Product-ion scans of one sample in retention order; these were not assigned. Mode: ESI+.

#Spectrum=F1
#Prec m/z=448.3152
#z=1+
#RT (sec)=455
|m/z|Intensität|
|:---|:---|
|55.0538|36|
|67.0535|109|
|79.0532|132|
|81.0688|90|
|91.0531|192|
|93.0688|110|
|95.0843|54|
|105.0686|1000|
|107.0841|53|
|109.0996|27|
|117.0685|72|
|119.0840|75|
|120.0795|55|
|121.0630|58|
|122.0667|26|
|122.0950|270|
|129.0681|53|
|131.0838|83|
|133.0998|49|
|141.0683|24|
|143.0836|53|
|145.0993|52|
|147.1152|25|
|148.0740|28|
|157.0997|40|
|159.1150|35|
|171.1145|36|
|448.3115|56|

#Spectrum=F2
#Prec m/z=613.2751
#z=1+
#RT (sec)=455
|m/z|Intensität|
|:---|:---|
|81.0688|120|
|93.0689|84|
|95.0843|106|
|105.0686|105|
|107.0842|158|
|119.0842|102|
|121.0996|81|
|126.0204|754|
|131.0840|86|
|133.0995|83|
|145.0993|124|
|157.0992|129|
|159.1150|156|
|171.1142|91|
|183.1142|85|
|185.1305|92|
|199.1463|148|
|208.0606|107|
|209.1299|242|
|213.1616|117|
|227.1402|200|
|227.1749|84|
|319.2377|207|
|337.2477|417|
|462.2611|1000|
|480.2719|534|
|498.2815|467|
|516.2939|168|

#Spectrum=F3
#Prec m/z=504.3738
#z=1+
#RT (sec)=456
|m/z|Intensität|
|:---|:---|
|57.0694|28|
|67.0536|24|
|69.0691|22|
|70.0645|22|
|71.0846|23|
|86.0953|1000|
|91.0531|515|
|95.0844|30|
|105.0686|41|
|117.0684|599|
|133.0993|26|
|134.0949|84|
|143.1161|30|
|152.1051|898|
|162.0892|96|
|183.1721|23|
|247.1775|81|
|265.1877|166|
|304.1980|29|
|334.2707|20|
|486.3626|298|

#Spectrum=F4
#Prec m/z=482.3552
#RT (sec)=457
|m/z|Intensität|
|:---|:---|
|57.0694|25|
|60.0802|108|
|71.0721|35|
|86.0953|265|
|98.9828|22|
|104.1057|1000|
|124.9983|144|
|184.0711|134|
|482.3544|290|

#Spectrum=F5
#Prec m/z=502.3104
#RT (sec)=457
|m/z|Intensität|
|:---|:---|
|55.0539|50|
|57.0330|43|
|57.0694|107|
|67.0535|39|
|69.0326|48|
|69.0691|79|
|70.0643|45|
|79.0532|54|
|81.0688|97|
|85.0272|44|
|85.0636|90|
|86.0953|154|
|91.0531|243|
|93.0688|61|
|95.0842|44|
|104.0516|77|
|105.0686|50|
|109.0635|41|
|111.0791|103|
|127.0736|81|
|133.0996|1000|
|147.0780|38|
|149.0943|296|
|153.0891|59|
|171.0994|150|
|189.1102|151|
|207.1139|106|
|502.3047|54|

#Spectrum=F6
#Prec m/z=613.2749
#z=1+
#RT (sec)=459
|m/z|Intensität|
|:---|:---|
|67.0535|70|
|81.0689|150|
|93.0689|121|
|95.0843|132|
|105.0686|111|
|107.0844|97|
|119.0841|102|
|126.0205|663|
|133.0997|124|
|143.0839|80|
|145.0991|85|
|147.1151|67|
|157.0990|123|
|159.1146|127|
|171.1149|71|
|183.1146|74|
|185.1299|96|
|199.1452|102|
|208.0615|124|
|209.1296|243|
|213.1610|121|
|227.1402|143|
|319.2378|181|
|337.2475|334|
|462.2609|1000|
|480.2720|587|
|498.2819|428|
|516.2928|178|

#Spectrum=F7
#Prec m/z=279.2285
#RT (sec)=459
|m/z|Intensität|
|:---|:---|
|55.0538|70|
|67.0535|217|
|69.0690|69|
|79.0533|82|
|81.0689|272|
|83.0844|43|
|91.0530|39|
|93.0687|91|
|95.0479|60|
|95.0843|265|
|97.0638|33|
|105.0685|32|
|107.0843|58|
|109.0998|100|
|119.0841|27|
|121.0997|76|
|123.1153|39|
|135.1151|56|
|147.1150|31|
|149.0215|191|
|161.1302|28|
|171.0342|32|
|173.0494|137|
|201.0438|576|
|219.0541|1000|
|243.2076|29|
|261.2177|76|
|279.2280|286|

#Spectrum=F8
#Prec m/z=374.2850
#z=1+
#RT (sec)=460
|m/z|Intensität|
|:---|:---|
|55.0539|182|
|67.0535|627|
|69.0691|178|
|70.0643|254|
|79.0532|365|
|81.0689|589|
|83.0845|141|
|91.0530|468|
|93.0688|408|
|95.0844|418|
|105.0685|242|
|107.0843|237|
|109.0998|517|
|116.0691|254|
|119.0838|259|
|121.0996|285|
|131.0841|244|
|133.0996|266|
|145.0992|177|
|147.1149|138|
|159.1151|199|
|173.1149|353|
|187.1305|151|
|257.1870|210|
|275.1971|1000|
|289.2120|332|
|293.2077|309|
|307.2229|413|

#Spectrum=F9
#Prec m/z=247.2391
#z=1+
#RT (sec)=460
|m/z|Intensität|
|:---|:---|
|55.0539|129|
|57.0694|29|
|67.0535|883|
|69.0691|160|
|79.0532|361|
|81.0689|807|
|83.0845|150|
|91.0531|39|
|93.0687|427|
|95.0844|822|
|97.0999|42|
|98.9830|436|
|107.0842|233|
|109.0999|397|
|111.1153|22|
|121.0997|631|
|123.1151|98|
|135.1151|565|
|137.1306|61|
|149.1308|174|
|151.1463|113|
|163.1458|63|
|165.1617|63|
|173.0190|115|
|177.1621|24|
|191.1769|20|
|247.2388|1000|

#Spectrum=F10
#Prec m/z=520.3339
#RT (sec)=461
|m/z|Intensität|
|:---|:---|
|60.0802|149|
|67.0536|46|
|69.0691|22|
|70.0644|37|
|71.0721|48|
|81.0689|44|
|84.0798|27|
|86.0954|535|
|98.9830|34|
|104.1058|911|
|109.0998|20|
|124.9984|255|
|184.0712|1000|
|502.3200|61|
|520.3329|312|

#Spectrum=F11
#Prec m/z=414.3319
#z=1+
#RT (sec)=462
|m/z|Intensität|
|:---|:---|
|55.0538|114|
|67.0534|242|
|69.0691|161|
|70.0643|262|
|71.0847|363|
|79.0532|329|
|81.0689|212|
|86.0953|166|
|88.1109|1000|
|91.0531|468|
|93.0687|273|
|95.0843|128|
|105.0686|318|
|107.0842|119|
|117.0683|188|
|119.0841|161|
|121.0998|113|
|129.0682|151|
|131.0838|235|
|133.0994|117|
|143.0835|105|
|145.0993|137|
|147.1154|85|
|157.0992|102|
|159.1148|126|
|171.1145|115|
|396.3262|86|
|414.3286|248|

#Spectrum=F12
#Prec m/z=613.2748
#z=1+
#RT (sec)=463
|m/z|Intensität|
|:---|:---|
|81.0687|93|
|86.0953|61|
|93.0689|73|
|95.0840|83|
|105.0686|101|
|107.0843|98|
|119.0843|91|
|126.0204|683|
|131.0841|62|
|133.0998|91|
|145.0993|78|
|147.1148|86|
|157.0992|111|
|159.1151|111|
|171.1151|81|
|185.1299|76|
|199.1458|135|
|208.0604|141|
|209.1300|211|
|213.1608|93|
|227.1405|176|
|227.1764|71|
|319.2376|191|
|337.2479|340|
|462.2608|1000|
|480.2716|500|
|498.2819|349|
|516.2935|153|

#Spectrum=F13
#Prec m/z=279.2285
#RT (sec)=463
|m/z|Intensität|
|:---|:---|
|55.0538|63|
|67.0535|282|
|69.0691|90|
|79.0533|87|
|81.0689|345|
|83.0845|60|
|91.0530|42|
|93.0687|97|
|95.0480|54|
|95.0843|289|
|97.0635|38|
|105.0689|34|
|107.0843|69|
|109.0998|142|
|121.0998|84|
|123.1152|58|
|133.0993|33|
|135.1152|49|
|145.0992|30|
|147.1150|42|
|149.0216|114|
|171.0338|36|
|173.0492|141|
|201.0439|579|
|219.0541|1000|
|243.2080|33|
|261.2182|99|
|279.2278|305|

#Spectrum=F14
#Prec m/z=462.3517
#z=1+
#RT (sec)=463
|m/z|Intensität|
|:---|:---|
|67.0535|63|
|69.0690|45|
|79.0532|51|
|81.0689|124|
|91.0532|37|
|93.0687|86|
|95.0844|129|
|105.0686|133|
|107.0841|66|
|109.1000|80|
|119.0843|30|
|121.0632|45|
|121.0997|58|
|123.0787|69|
|123.1152|38|
|126.0206|65|
|127.1103|42|
|133.0997|42|
|135.0787|29|
|135.1152|56|
|151.0735|1000|
|165.0890|89|
|177.0884|67|
|191.1044|265|
|203.1760|30|
|205.1196|143|
|409.3083|42|
|427.3130|43|

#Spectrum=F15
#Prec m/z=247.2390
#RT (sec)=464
|m/z|Intensität|
|:---|:---|
|55.0539|92|
|57.0693|28|
|67.0534|611|
|69.0690|112|
|79.0532|222|
|81.0688|568|
|83.0845|95|
|86.0953|41|
|91.0529|39|
|93.0687|301|
|95.0843|633|
|97.0996|28|
|98.9829|1000|
|107.0842|156|
|109.0998|212|
|116.9935|23|
|121.0996|428|
|123.1153|64|
|135.1151|420|
|137.1309|32|
|149.1307|114|
|151.1462|51|
|163.1470|27|
|165.1615|55|
|173.0185|279|
|247.2387|667|

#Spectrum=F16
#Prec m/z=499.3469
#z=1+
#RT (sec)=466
|m/z|Intensität|
|:---|:---|
|67.0534|58|
|69.0691|24|
|70.0643|31|
|79.0532|54|
|81.0690|41|
|84.0797|1000|
|86.0953|29|
|91.0530|53|
|93.0688|35|
|95.0843|36|
|105.0686|41|
|107.0843|26|
|117.0681|29|
|119.0838|31|
|126.0900|30|
|129.0682|22|
|129.1006|183|
|130.0845|69|
|131.0839|41|
|147.1104|27|
|171.1130|21|
|189.1212|104|
|394.3056|25|
|499.3463|75|

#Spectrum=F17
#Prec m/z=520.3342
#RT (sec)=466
|m/z|Intensität|
|:---|:---|
|60.0802|140|
|67.0535|31|
|70.0642|53|
|71.0722|46|
|81.0689|47|
|84.0799|31|
|86.0953|488|
|95.0843|21|
|98.9831|22|
|104.1057|711|
|124.9983|265|
|184.0711|1000|
|502.3194|50|
|520.3329|240|

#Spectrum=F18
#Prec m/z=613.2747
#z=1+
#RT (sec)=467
|m/z|Intensität|
|:---|:---|
|81.0689|132|
|91.0531|69|
|93.0688|80|
|95.0845|120|
|105.0686|122|
|107.0843|109|
|119.0843|112|
|126.0204|720|
|131.0840|70|
|133.0996|112|
|145.0993|113|
|157.0992|114|
|159.1151|153|
|171.1145|85|
|185.1301|82|
|199.1455|150|
|208.0605|134|
|209.1297|234|
|211.1456|84|
|213.1613|104|
|227.1405|176|
|227.1765|90|
|319.2380|177|
|337.2474|388|
|462.2613|1000|
|480.2711|539|
|498.2812|360|
|516.2939|146|

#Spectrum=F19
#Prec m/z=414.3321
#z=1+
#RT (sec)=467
|m/z|Intensität|
|:---|:---|
|55.0537|118|
|67.0535|250|
|69.0691|177|
|70.0643|353|
|71.0846|324|
|79.0533|332|
|81.0688|252|
|86.0955|152|
|88.1110|1000|
|91.0531|458|
|93.0687|229|
|95.0843|100|
|105.0686|271|
|107.0842|127|
|117.0684|149|
|119.0840|227|
|129.0679|125|
|131.0840|228|
|133.0997|84|
|143.0840|115|
|145.0992|163|
|157.0992|103|
|159.1146|83|
|164.0808|97|
|165.0889|234|
|171.1144|98|
|396.3321|178|
|414.3282|281|

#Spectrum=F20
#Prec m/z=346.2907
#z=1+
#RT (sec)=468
|m/z|Intensität|
|:---|:---|
|55.0538|188|
|67.0535|837|
|69.0690|236|
|71.0483|125|
|79.0532|213|
|81.0689|1000|
|83.0845|173|
|85.0637|106|
|91.0531|141|
|93.0687|293|
|95.0843|870|
|97.0636|103|
|97.1001|112|
|105.0687|122|
|107.0842|173|
|109.0998|552|
|119.0841|94|
|121.0997|232|
|123.1152|236|
|131.0839|114|
|133.0997|94|
|135.1152|143|
|137.1309|97|
|147.1148|147|
|173.1150|159|
|243.2077|103|
|261.2179|277|
|279.2282|553|

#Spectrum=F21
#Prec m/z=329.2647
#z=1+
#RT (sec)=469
|m/z|Intensität|
|:---|:---|
|55.0538|213|
|67.0535|750|
|69.0691|311|
|71.0482|92|
|79.0533|187|
|81.0688|1000|
|83.0844|169|
|85.0636|73|
|91.0531|106|
|93.0687|274|
|95.0843|878|
|97.0999|114|
|105.0686|111|
|107.0841|208|
|109.0998|501|
|119.0841|112|
|121.0997|219|
|123.1153|205|
|133.0996|136|
|135.1152|146|
|137.1308|108|
|145.0994|76|
|147.1152|108|
|161.1306|103|
|243.2073|110|
|261.2178|248|
|279.2282|716|
|297.2397|105|

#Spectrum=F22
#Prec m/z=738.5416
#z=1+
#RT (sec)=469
|m/z|Intensität|
|:---|:---|
|55.0539|74|
|67.0534|200|
|69.0691|92|
|79.0532|115|
|81.0689|291|
|83.0844|86|
|91.0533|67|
|93.0687|153|
|95.0844|250|
|105.0686|124|
|107.0841|184|
|109.0997|163|
|119.0839|150|
|121.0997|149|
|131.0839|86|
|133.0995|156|
|135.1151|128|
|145.0992|112|
|147.1144|137|
|159.1151|69|
|161.1303|78|
|215.1773|60|
|275.1965|324|
|293.2073|610|
|311.2176|1000|
|329.2283|85|
|347.2373|95|
|357.2739|528|

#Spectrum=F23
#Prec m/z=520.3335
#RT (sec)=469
|m/z|Intensität|
|:---|:---|
|60.0802|117|
|67.0535|30|
|70.0642|24|
|71.0720|46|
|81.0687|22|
|86.0953|423|
|95.0844|20|
|98.9829|29|
|104.1057|613|
|124.9983|246|
|184.0710|1000|
|502.3203|56|
|520.3323|207|

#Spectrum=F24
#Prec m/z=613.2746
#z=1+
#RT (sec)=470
|m/z|Intensität|
|:---|:---|
|55.0538|118|
|67.0535|108|
|81.0688|146|
|84.0797|708|
|86.0953|139|
|95.0842|146|
|105.0688|128|
|107.0843|135|
|119.0841|116|
|126.0205|738|
|131.0838|100|
|133.0994|125|
|157.0991|122|
|159.1150|126|
|185.1302|104|
|199.1456|145|
|208.0608|132|
|209.1297|259|
|213.1612|126|
|227.1403|197|
|227.1769|111|
|319.2381|188|
|337.2483|343|
|457.3354|115|
|462.2613|1000|
|480.2713|540|
|498.2823|342|
|516.2927|153|

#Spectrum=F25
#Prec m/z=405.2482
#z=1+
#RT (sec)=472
|m/z|Intensität|
|:---|:---|
|56.0490|33|
|74.0227|29|
|166.0510|38|
|173.0814|130|
|174.0876|40|
|186.0894|73|
|187.0968|30|
|188.0914|168|
|188.1049|181|
|202.1201|116|
|203.1151|398|
|216.1356|66|
|218.1514|50|
|275.1280|37|
|304.1299|136|
|305.1268|45|
|317.1350|29|
|319.1399|38|
|332.1606|206|
|333.1549|259|
|334.1626|94|
|347.1705|110|
|349.1862|838|
|360.1737|47|
|388.2208|40|
|389.2172|203|
|390.2203|426|
|405.2479|1000|

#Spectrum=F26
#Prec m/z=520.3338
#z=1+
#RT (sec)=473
|m/z|Intensität|
|:---|:---|
|60.0802|151|
|67.0534|30|
|71.0721|57|
|81.0688|34|
|86.0953|495|
|95.0844|27|
|98.9830|31|
|104.1057|915|
|124.9983|271|
|184.0711|1000|
|502.3224|71|
|520.3332|310|

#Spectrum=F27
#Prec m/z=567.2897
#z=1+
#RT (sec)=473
|m/z|Intensität|
|:---|:---|
|55.0538|45|
|63.0322|43|
|67.0535|104|
|69.0691|60|
|70.0643|43|
|79.0532|40|
|81.0689|135|
|83.0844|38|
|91.0530|28|
|93.0688|54|
|95.0845|100|
|97.1001|43|
|105.0684|26|
|107.0843|27|
|109.1000|59|
|121.0998|39|
|123.1150|23|
|135.1152|26|
|137.1306|22|
|235.2025|23|
|279.2281|54|
|297.2411|25|
|420.2258|64|
|449.2615|40|
|479.2366|75|
|493.2560|30|
|508.2776|71|
|567.2893|1000|

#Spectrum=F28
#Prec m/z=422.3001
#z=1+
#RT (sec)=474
|m/z|Intensität|
|:---|:---|
|55.0538|29|
|67.0535|96|
|79.0532|83|
|81.0688|78|
|91.0531|134|
|93.0688|168|
|95.0843|53|
|103.0530|54|
|105.0686|72|
|107.0843|39|
|109.1000|22|
|117.0685|38|
|119.0840|65|
|121.0633|1000|
|121.0995|31|
|129.0685|21|
|131.0838|52|
|133.0997|44|
|135.1152|29|
|136.0742|22|
|138.0896|163|
|145.0994|40|
|147.1157|23|
|159.1146|27|
|201.1616|21|
|285.2182|25|
|422.2999|75|

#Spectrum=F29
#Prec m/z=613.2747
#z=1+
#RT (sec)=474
|m/z|Intensität|
|:---|:---|
|67.0535|222|
|79.0533|119|
|81.0689|327|
|84.0797|508|
|86.0954|173|
|91.0531|122|
|93.0688|145|
|95.0843|279|
|105.0687|155|
|107.0845|174|
|109.0998|142|
|119.0842|130|
|126.0204|762|
|145.0994|124|
|157.0989|128|
|159.1150|184|
|185.1300|120|
|199.1454|146|
|208.0610|123|
|209.1301|241|
|213.1611|139|
|227.1413|220|
|319.2373|206|
|337.2485|306|
|462.2614|1000|
|480.2715|583|
|498.2834|445|
|516.2919|142|

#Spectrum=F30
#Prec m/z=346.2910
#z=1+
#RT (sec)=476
|m/z|Intensität|
|:---|:---|
|55.0538|176|
|67.0535|758|
|69.0691|247|
|71.0482|123|
|79.0533|167|
|81.0689|1000|
|83.0846|166|
|85.0638|92|
|91.0531|94|
|93.0688|191|
|95.0844|803|
|97.1000|93|
|105.0686|97|
|107.0843|186|
|109.0998|514|
|119.0840|115|
|121.0996|279|
|123.1153|287|
|131.0839|80|
|133.0997|90|
|135.1152|123|
|137.1307|82|
|147.1149|92|
|161.1309|127|
|173.1160|119|
|243.2084|129|
|261.2177|253|
|279.2284|472|

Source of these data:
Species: Mus musculus
Instrument: Q Exactive
Sample: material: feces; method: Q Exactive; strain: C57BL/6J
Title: Hyperglycemic Gut Antibiotic Resilience
Accession: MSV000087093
